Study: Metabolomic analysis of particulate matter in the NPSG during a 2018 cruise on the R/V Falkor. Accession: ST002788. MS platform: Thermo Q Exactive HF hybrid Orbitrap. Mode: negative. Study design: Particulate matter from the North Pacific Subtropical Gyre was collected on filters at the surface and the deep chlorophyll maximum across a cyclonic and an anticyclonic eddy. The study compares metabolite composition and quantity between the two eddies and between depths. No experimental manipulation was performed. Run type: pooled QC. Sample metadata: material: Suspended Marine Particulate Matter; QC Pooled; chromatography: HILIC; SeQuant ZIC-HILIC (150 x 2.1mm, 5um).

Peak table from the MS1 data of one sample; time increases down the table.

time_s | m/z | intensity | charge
345 | 171.067 | 2.6e5 | -
345 | 60.957 | 1.8e5 | -
345 | 205.108 | 9.6e4 | -
345 | 299.150 | 8.8e4 | -
346 | 60.967 | 6.0e5 | -
346 | 301.129 | 1.1e5 | -
346 | 102.055 | 8.7e4 | -
347 | 243.124 | 3.8e5 | -
347 | 178.071 | 3.4e5 | -
347 | 257.140 | 1.3e5 | -
348 | 235.119 | 2.7e5 | -
348 | 181.958 | 8.9e4 | -
348 | 239.140 | 8.3e4 | -
348 | 169.086 | 7.9e4 | -
349 | 245.103 | 2.9e5 | -
349 | 227.345 | 1.6e5 | -
349 | 278.133 | 1.3e5 | -
349 | 150.016 | 7.9e4 | -
350 | 317.161 | 3.2e5 | -
350 | 61.037 | 1.2e5 | -
350 | 345.156 | 1.1e5 | -
350 | 255.124 | 9.9e4 | -
350 | 206.950 | 9.4e4 | -
350 | 166.050 | 9.4e4 | -
350 | 250.921 | 9.3e4 | -
350 | 154.087 | 8.3e4 | -
350 | 261.098 | 8.0e4 | -
350 | 71.013 | 7.9e4 | -
351 | 61.010 | 1.6e5 | -
351 | 199.134 | 1.2e5 | -
352 | 349.187 | 1.2e5 | -
352 | 389.182 | 1.1e5 | -
352 | 127.075 | 9.5e4 | -
352 | 213.073 | 9.1e4 | -
353 | 389.871 | 1.1e5 | -
353 | 117.091 | 1.1e5 | -
353 | 378.874 | 1.0e5 | -
353 | 255.088 | 8.1e4 | -
354 | 267.074 | 2.4e5 | -
354 | 347.172 | 2.3e5 | -
